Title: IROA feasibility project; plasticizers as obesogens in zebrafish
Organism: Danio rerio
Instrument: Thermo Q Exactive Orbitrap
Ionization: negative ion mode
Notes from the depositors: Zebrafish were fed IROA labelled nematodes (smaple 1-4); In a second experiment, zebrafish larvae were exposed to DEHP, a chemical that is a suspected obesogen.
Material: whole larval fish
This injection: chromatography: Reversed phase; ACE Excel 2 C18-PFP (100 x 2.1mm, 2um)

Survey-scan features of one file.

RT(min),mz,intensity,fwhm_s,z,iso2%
0.69,161.994,2.1e5,1,-,-
0.69,104.954,1.6e5,1,-,-
0.69,232.924,1.6e5,2,-,-
0.69,118.942,1.5e5,2,-,-
0.69,221.070,2.5e6,1,1,37
0.69,208.947,9.4e5,2,1,2
0.69,173.104,8.0e5,3,-,-
0.69,131.046,7.1e5,2,-,-
0.69,216.919,3.4e5,2,-,-
0.69,118.951,2.4e5,2,-,-
0.69,220.064,2.2e5,2,-,-
0.69,274.888,2.1e5,1,-,-
0.69,140.012,2.0e5,2,-,-
0.69,198.917,1.7e5,2,-,-
0.69,283.071,1.7e5,1,-,-
0.69,328.905,1.6e5,1,-,-
0.69,148.944,1.6e5,2,-,-
0.69,96.969,9.5e6,2,-,-
0.69,96.960,2.1e6,3,-,-
0.69,154.928,1.6e6,2,-,-
0.69,216.928,9.0e5,2,-,-
0.69,208.935,7.3e5,2,-,-
0.69,78.958,5.5e5,2,-,-
0.69,156.925,4.8e5,2,-,-
0.69,92.928,3.9e5,3,-,-
0.69,94.924,2.5e5,2,-,-
0.69,210.931,2.4e5,2,-,-
0.69,286.911,2.2e5,2,1,45
0.69,191.067,1.8e5,2,-,-
0.69,336.889,1.8e5,1,-,-
0.69,212.887,1.7e5,1,-,-
0.69,353.095,1.6e5,2,1,-
0.69,174.947,1.5e5,2,-,-
0.69,391.040,1.4e5,1,-,-
0.70,186.965,2.5e6,2,1,2
0.70,259.022,1.6e6,3,1,2
0.70,314.906,4.6e5,2,-,-
0.70,252.925,2.3e5,2,-,-
0.70,271.082,2.0e5,2,-,-
0.70,263.099,1.8e5,2,1,-
0.70,194.947,3.3e6,2,-,-
0.70,176.936,1.3e6,2,-,-
0.70,167.997,4.1e5,2,-,-
0.70,346.879,2.7e5,2,1,49
0.70,357.000,2.5e5,2,1,-
0.70,116.983,3.7e6,3,1,-
0.70,209.081,5.0e5,2,-,-
0.70,221.984,2.2e5,2,-,-
0.70,292.922,1.6e5,1,-,-
0.70,211.077,1.6e5,2,-,-
0.70,100.988,1.6e5,2,-,-
0.70,214.049,1.6e5,2,-,-
0.70,129.019,1.5e5,2,-,-
0.71,132.946,2.7e6,2,-,-
0.71,124.007,1.8e6,2,1,5
0.71,134.944,8.6e5,2,-,-
0.71,171.006,3.7e5,3,-,-
0.71,132.030,3.1e6,2,1,1
0.71,80.974,1.2e6,2,1,46
0.71,168.990,3.0e5,2,1,-
0.71,197.039,4.9e6,2,-,-
0.71,191.020,4.0e5,2,1,-
0.71,116.025,2.2e5,2,-,-
0.71,147.030,2.1e5,2,-,-
0.71,161.057,1.8e5,3,-,-
0.71,243.038,1.5e5,2,-,-
0.72,94.924,2.0e5,1,-,-
0.72,229.012,1.6e5,3,-,-
0.72,145.062,3.0e6,2,1,-
0.72,184.985,7.0e5,3,1,-
0.72,232.974,2.9e5,1,-,-
0.72,210.972,1.5e5,1,-,-
0.72,215.033,3.2e6,2,1,31
0.72,197.807,1.4e6,2,1,50
0.72,195.810,1.2e6,2,-,-
0.72,277.035,4.4e5,1,1,-
0.72,162.839,2.8e5,2,-,-
0.72,160.842,2.5e5,2,-,-
0.72,295.047,2.3e5,1,-,-
0.73,132.995,1.1e6,3,1,-
0.73,204.980,6.6e5,4,1,-
0.73,203.983,1.9e5,4,-,-
0.73,118.051,8.6e5,3,1,-
0.73,439.085,6.0e5,2,1,4
0.73,89.991,5.7e5,6,-,-
0.74,377.086,2.3e6,2,1,32
0.74,140.994,1.6e5,1,-,-
0.74,89.024,2.1e5,3,-,-
0.74,164.927,1.5e5,2,-,-
0.74,202.999,3.0e6,2,1,1
0.74,202.002,2.2e6,2,-,-
0.74,179.056,1.0e6,3,1,1
0.74,177.002,8.8e5,2,1,4
0.74,201.005,5.5e5,2,-,-
0.74,176.005,4.4e5,2,-,-
0.74,225.062,3.9e5,2,1,-
0.74,245.012,3.0e5,2,-,-
0.74,195.051,1.9e5,3,1,-
0.74,143.035,1.5e5,3,-,-
0.75,246.008,7.9e5,2,-,-
0.75,247.005,7.9e5,2,-,-
0.75,205.013,3.6e5,2,1,-
0.75,204.017,2.8e5,2,-,-
0.75,290.015,2.0e5,2,-,-
0.75,291.013,1.5e5,2,-,-
0.75,114.984,4.2e5,3,-,-
0.75,146.046,4.1e6,2,1,1
0.75,387.113,2.2e6,4,1,4
0.75,324.092,3.0e5,3,1,-
0.75,204.994,2.3e5,3,-,-
0.75,105.017,2.1e5,3,-,-
0.75,90.992,2.0e5,2,-,-
0.75,488.162,1.6e5,2,1,-
0.75,203.998,1.5e5,3,-,-
0.76,302.100,2.3e5,3,1,-
0.76,173.966,1.7e5,2,-,-
0.76,128.035,1.4e5,3,-,-
0.76,190.998,1.7e5,3,-,-
0.76,346.089,1.5e5,3,1,-
0.76,404.105,7.5e5,3,-,-
0.76,146.966,2.4e5,2,-,-
0.76,189.001,1.6e5,2,-,-
0.76,233.009,1.5e5,2,-,-
0.76,191.946,1.5e5,2,-,-
0.77,129.976,1.4e5,2,-,-
0.77,164.039,1.3e6,2,1,-
0.77,161.045,5.9e5,4,1,-
0.77,174.089,2.9e5,3,1,-
0.78,431.105,1.7e6,4,1,-
0.78,89.991,5.7e5,2,-,-
0.78,90.992,2.4e5,13,-,-
0.78,341.109,8.7e5,4,1,3
0.78,455.101,1.6e5,4,1,36
0.78,135.030,1.5e5,5,-,-
0.79,189.021,1.5e5,2,-,-
0.79,354.062,3.4e5,3,1,-
0.80,308.099,8.6e5,3,-,-
0.81,157.037,1.4e6,2,1,-
0.82,82.954,1.9e5,2,-,-
0.82,72.992,2.6e5,21,-,-
0.82,221.031,2.0e5,3,1,-
0.83,282.082,3.1e5,2,1,-
0.83,85.004,4.1e5,32,-,-
0.83,194.103,3.4e5,2,1,-
0.83,152.986,2.6e5,2,-,-
0.83,105.019,2.5e5,2,-,-
0.84,110.975,3.6e5,2,-,-
0.84,175.072,1.5e5,3,1,-
0.85,87.003,5.1e5,2,-,-
0.85,593.156,1.6e6,4,-,-
0.85,503.160,4.1e5,3,1,-
0.85,617.152,2.2e5,4,1,-
0.85,296.098,1.7e5,3,1,-
0.85,539.140,1.7e5,4,-,-
0.85,196.996,1.5e5,2,-,-
0.86,549.168,2.0e6,4,1,6
0.86,594.162,3.8e5,4,1,6
0.88,75.008,2.3e5,3,-,-
0.89,133.992,1.4e5,2,-,-
0.89,118.998,5.2e5,323,1,-
0.90,130.062,1.1e6,2,1,-
0.90,88.040,4.9e5,2,1,-
0.90,133.081,4.7e5,2,1,-
0.90,91.059,1.9e5,2,-,-
0.90,198.049,2.4e5,3,1,-
0.90,178.984,1.6e5,4,-,-
0.93,157.037,1.8e5,2,1,-
0.96,89.991,5.9e5,8,-,-
0.99,280.104,4.0e5,3,1,2
1.02,201.135,1.6e5,2,1,-
1.05,133.014,2.2e6,3,1,1
1.08,89.991,5.9e5,4,-,-
1.09,196.072,3.3e5,2,1,-
1.10,271.044,1.7e5,3,1,-
1.10,203.056,3.2e6,2,1,2
1.11,88.983,1.7e5,4,-,-
1.16,94.980,1.6e5,2,-,-
1.16,323.029,1.4e5,2,1,-
1.17,78.985,5.6e5,3,-,-
1.17,175.025,5.9e5,3,-,-
1.21,157.011,4.3e5,3,-,-
1.21,201.038,2.4e5,2,-,-
1.21,218.982,2.1e5,4,1,-
1.22,89.024,3.6e6,3,1,1
1.22,201.001,2.1e5,3,1,-
1.24,88.003,2.1e5,27,-,-
1.26,88.983,1.7e5,2,-,-
1.27,85.004,4.1e5,56,-,-
1.27,72.992,2.8e5,38,1,-
1.29,88.003,2.1e5,28,-,-
1.34,88.983,1.8e5,4,-,-
1.39,88.983,1.9e5,2,-,-
1.39,146.961,1.7e5,412,-,-
1.42,174.041,9.8e5,3,1,1
1.47,89.075,1.5e5,1,-,-
1.47,150.042,7.7e5,3,1,-
1.48,88.983,2.1e5,2,-,-
1.55,88.983,1.9e5,6,-,-
1.57,90.992,2.6e5,43,-,-
1.63,89.991,6.5e5,38,-,-
